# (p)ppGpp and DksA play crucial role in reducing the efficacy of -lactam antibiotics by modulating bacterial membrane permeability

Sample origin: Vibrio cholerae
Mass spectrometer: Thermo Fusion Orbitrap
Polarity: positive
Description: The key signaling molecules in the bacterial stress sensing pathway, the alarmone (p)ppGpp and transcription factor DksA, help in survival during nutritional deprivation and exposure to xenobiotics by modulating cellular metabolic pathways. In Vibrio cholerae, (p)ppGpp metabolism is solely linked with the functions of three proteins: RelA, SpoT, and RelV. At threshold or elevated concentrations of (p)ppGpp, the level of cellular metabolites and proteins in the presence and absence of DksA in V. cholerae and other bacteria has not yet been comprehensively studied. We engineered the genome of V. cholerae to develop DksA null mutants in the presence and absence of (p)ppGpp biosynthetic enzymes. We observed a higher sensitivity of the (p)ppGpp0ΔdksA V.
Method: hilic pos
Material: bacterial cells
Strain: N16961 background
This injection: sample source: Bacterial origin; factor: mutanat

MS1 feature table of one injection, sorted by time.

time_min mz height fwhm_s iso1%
3.90 381.860 6.8e3 14 -
3.90 635.605 6.5e3 14 -
3.90 636.793 6.4e3 12 -
3.90 326.157 6.0e3 23 -
3.90 485.743 6.0e3 16 -
3.90 167.044 5.7e3 9 -
3.90 529.725 5.4e3 12 -
3.90 624.813 5.2e3 9 -
3.90 256.959 5.1e3 14 -
3.93 166.036 8.4e3 19 -
3.93 471.766 8.3e3 16 -
3.93 514.759 5.7e3 11 -
3.93 619.631 5.2e3 14 -
3.93 588.692 5.1e3 11 -
3.96 219.003 1.5e4 19 -
3.96 561.673 1.5e4 16 -
3.96 337.878 1.4e4 19 -
3.96 243.183 1.3e4 12 -
3.96 399.831 1.2e4 18 -
3.96 354.285 1.1e4 279 -
3.96 547.696 1.0e4 16 -
3.96 290.086 1.0e4 18 -
3.96 559.676 6.6e3 14 -
3.96 489.738 6.4e3 14 -
3.96 543.702 6.4e3 16 -
3.96 258.974 6.2e3 14 -
3.96 235.190 5.8e3 44 -
3.99 269.099 1.1e4 66 -
3.99 379.993 8.0e3 18 -
3.99 323.299 6.5e3 27 -
3.99 218.154 6.0e3 18 -
3.99 565.667 5.8e3 12 -
4.02 277.020 1.1e4 12 -
4.02 758.222 1.1e4 73 -
4.02 283.225 7.8e3 144 -
4.02 350.952 6.7e3 11 -
4.05 292.994 2.4e4 14 -
4.05 366.926 1.5e4 18 -
4.05 395.142 1.5e4 9 -
4.05 610.184 1.2e4 253 -
4.05 885.457 6.8e3 27 -
4.05 368.924 6.6e3 9 -
4.05 131.082 6.6e3 78 -
4.05 664.458 6.4e3 71 -
4.05 187.126 6.3e3 147 -
4.05 309.247 6.3e3 76 -
4.05 927.316 5.7e3 19 -
4.05 779.850 5.2e3 16 -
4.08 287.780 2.2e4 51 -
4.08 838.643 1.3e4 28 -
4.08 859.573 1.1e4 30 -
4.08 864.528 1.1e4 19 -
4.08 365.707 9.4e3 44 -
4.08 564.338 8.7e3 168 -
4.08 109.076 8.4e3 207 -
4.08 342.087 8.1e3 11 -
4.08 863.567 7.1e3 35 -
4.08 862.531 6.7e3 23 -
4.08 922.361 6.0e3 21 -
4.08 847.593 6.0e3 18 -
4.08 156.984 5.7e3 60 -
4.08 184.181 5.6e3 34 -
4.08 139.070 5.4e3 37 -
4.08 780.811 5.0e3 18 -
4.11 88.076 4.1e4 279 -
4.11 123.079 3.6e4 242 -
4.11 470.579 2.8e4 44 -
4.11 318.720 2.6e4 46 -
4.11 305.269 2.1e4 181 -
4.11 96.922 1.9e4 59 -
4.11 82.053 1.5e4 105 -
4.11 840.641 1.5e4 23 -
4.11 340.686 1.3e4 48 -
4.11 347.736 1.2e4 41 -
4.11 345.739 1.2e4 41 -
4.11 421.668 1.0e4 44 -
4.11 378.675 9.9e3 34 -
4.11 380.673 9.6e3 43 -
4.11 906.387 8.8e3 28 -
4.11 887.455 8.7e3 16 -
4.11 419.671 8.1e3 34 -
4.11 435.645 7.8e3 41 -
4.11 903.429 7.7e3 23 -
4.11 882.500 7.4e3 25 -
4.11 354.226 7.4e3 103 -
4.11 220.902 7.1e3 50 -
4.11 423.666 7.0e3 39 -
4.11 868.523 6.9e3 30 -
4.11 901.431 6.9e3 23 -
4.11 803.737 6.9e3 30 -
4.11 349.733 6.8e3 18 -
4.11 820.672 6.5e3 27 -
4.11 759.222 6.3e3 113 -
4.11 236.915 6.1e3 67 -
4.11 300.138 6.0e3 23 -
4.11 884.497 6.0e3 23 -
4.11 883.461 5.9e3 14 -
4.11 905.426 5.9e3 12 -
4.11 924.359 5.4e3 21 -
4.11 81.045 5.2e3 71 -
